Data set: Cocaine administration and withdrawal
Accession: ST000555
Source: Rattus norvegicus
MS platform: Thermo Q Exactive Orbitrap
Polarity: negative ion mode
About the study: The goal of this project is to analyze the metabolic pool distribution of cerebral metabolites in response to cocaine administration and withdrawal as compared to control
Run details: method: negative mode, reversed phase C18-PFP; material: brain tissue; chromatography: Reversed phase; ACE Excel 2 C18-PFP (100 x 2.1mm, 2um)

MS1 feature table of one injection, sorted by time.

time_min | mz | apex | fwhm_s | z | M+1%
0.98 | 228.2 | 5.7e3 | 2 | - | -
0.98 | 333.2 | 5.4e3 | 3 | 1 | 25
0.99 | 346.3 | 7.8e3 | 2 | 1 | 16
1.00 | 265.2 | 9.7e3 | 2 | 1 | 21
1.01 | 710.9 | 1.3e4 | 4 | - | -
1.01 | 699.0 | 5.7e3 | 3 | - | -
1.01 | 949.2 | 1.8e4 | 2 | 1 | 42
1.01 | 587.1 | 7.8e3 | 4 | - | -
1.01 | 503.1 | 7.5e3 | 4 | - | -
1.01 | 853.1 | 5.7e3 | 2 | 1 | 28
1.02 | 357.1 | 9.9e3 | 2 | 1 | 22
1.02 | 187.1 | 8.0e3 | 3 | - | -
1.02 | 205.0 | 7.7e3 | 3 | - | -
1.02 | 647.1 | 6.7e3 | 3 | 1 | 32
1.03 | 971.1 | 1.7e4 | 2 | 1 | 42
1.03 | 245.2 | 1.2e4 | 3 | - | -
1.03 | 193.1 | 1.1e4 | 3 | - | -
1.05 | 111.0 | 1.1e4 | 4 | - | -
1.05 | 847.1 | 9.8e3 | 2 | 1 | 39
1.05 | 487.0 | 7.4e3 | 3 | - | -
1.05 | 372.2 | 3.2e4 | 2 | 1 | 21
1.05 | 243.1 | 2.0e4 | 3 | 1 | 17
1.06 | 255.1 | 1.6e4 | 3 | 1 | 25
1.07 | 249.1 | 1.1e4 | 2 | 1 | 22
1.07 | 342.1 | 1.0e4 | 3 | - | -
1.07 | 447.9 | 9.9e3 | 1 | 1 | 31
1.07 | 147.1 | 6.2e3 | 3 | - | -
1.08 | 299.1 | 1.5e4 | 2 | - | -
1.08 | 300.0 | 1.4e4 | 2 | 1 | 21
1.08 | 154.1 | 1.4e4 | 2 | - | -
1.08 | 407.1 | 1.1e4 | 2 | - | -
1.08 | 310.2 | 9.5e3 | 2 | 1 | 19
1.08 | 345.2 | 8.2e3 | 3 | - | -
1.08 | 167.0 | 7.6e3 | 3 | - | -
1.08 | 445.1 | 6.9e3 | 2 | - | -
1.08 | 446.2 | 6.2e3 | 2 | - | -
1.08 | 331.2 | 5.9e3 | 3 | - | -
1.08 | 318.2 | 5.8e3 | 2 | 1 | 31
1.08 | 628.0 | 1.5e4 | 2 | 1 | 32
1.08 | 630.3 | 1.5e4 | 2 | - | -
1.08 | 259.1 | 1.1e4 | 2 | 1 | 16
1.08 | 477.2 | 7.8e3 | 2 | 1 | 43
1.08 | 197.0 | 7.7e3 | 3 | 1 | 15
1.08 | 196.0 | 7.3e3 | 2 | - | -
1.09 | 230.1 | 1.9e4 | 2 | - | -
1.09 | 729.2 | 1.5e4 | 3 | 1 | 50
1.09 | 262.1 | 7.6e3 | 2 | - | -
1.10 | 397.2 | 7.0e3 | 2 | - | -
1.11 | 872.8 | 1.7e4 | 3 | 1 | 27
1.11 | 767.1 | 1.5e4 | 4 | 1 | 23
1.11 | 145.1 | 8.8e3 | 2 | - | -
1.11 | 245.1 | 6.7e3 | 3 | - | -
1.12 | 413.2 | 1.6e4 | 8 | 1 | 21
1.12 | 405.2 | 1.3e4 | 2 | 1 | 18
1.12 | 217.0 | 8.7e3 | 3 | - | -
1.12 | 402.1 | 5.8e3 | 2 | 1 | 22
1.13 | 121.0 | 2.6e4 | 3 | - | -
1.13 | 165.0 | 3.5e4 | 4 | 1 | 15
1.13 | 271.1 | 1.3e4 | 2 | 1 | 24
1.13 | 242.0 | 7.0e3 | 2 | - | -
1.13 | 507.1 | 6.9e3 | 2 | 1 | 34
1.15 | 254.1 | 1.4e4 | 2 | - | -
1.16 | 849.0 | 6.1e3 | 8 | 1 | 46
1.18 | 996.3 | 6.0e3 | 2 | 1 | 34
1.19 | 995.8 | 1.3e4 | 2 | - | -
1.19 | 168.1 | 1.1e4 | 2 | - | -
1.19 | 251.1 | 5.8e3 | 2 | - | -
1.20 | 346.1 | 2.8e4 | 2 | 1 | 17
1.20 | 286.0 | 1.4e4 | 2 | - | -
1.20 | 322.2 | 7.1e3 | 2 | 1 | 31
1.21 | 276.1 | 2.1e4 | 5 | - | -
1.21 | 233.0 | 9.9e3 | 2 | 1 | 21
1.22 | 577.3 | 2.7e4 | 3 | 1 | 24
1.24 | 925.2 | 1.6e4 | 11 | 1 | 34
1.24 | 359.2 | 1.0e4 | 2 | 1 | 18
1.24 | 187.1 | 7.0e3 | 2 | 1 | 14
1.24 | 963.0 | 3.4e4 | 3 | 1 | 40
1.24 | 135.0 | 3.0e4 | 3 | 1 | 7
1.24 | 995.9 | 2.9e4 | 2 | 1 | 33
1.24 | 216.1 | 1.6e4 | 2 | 1 | 15
1.29 | 434.3 | 7.7e3 | 4 | - | -
1.29 | 464.1 | 6.8e3 | 4 | 1 | 21
1.30 | 235.0 | 1.5e4 | 2 | - | -
1.30 | 191.1 | 9.8e3 | 2 | - | -
1.30 | 358.1 | 9.6e3 | 3 | - | -
1.30 | 205.1 | 6.1e3 | 3 | - | -
1.30 | 190.1 | 6.1e3 | 2 | - | -
1.31 | 223.0 | 2.9e4 | 2 | 1 | 10
1.31 | 236.1 | 2.5e4 | 2 | 1 | 19
1.31 | 929.1 | 1.3e4 | 3 | 1 | 33
1.31 | 277.2 | 7.1e3 | 3 | - | -
1.33 | 461.3 | 1.8e4 | 2 | 1 | 15
1.33 | 230.2 | 7.5e3 | 2 | - | -
1.33 | 210.1 | 7.0e3 | 2 | - | -
1.34 | 575.1 | 3.0e4 | 2 | - | -
1.34 | 243.1 | 1.9e4 | 3 | - | -
1.34 | 598.2 | 8.0e3 | 2 | - | -
1.34 | 396.1 | 7.9e3 | 2 | 1 | 34
1.35 | 575.9 | 2.5e4 | 1 | 1 | 10
1.36 | 280.2 | 6.0e3 | 2 | - | -
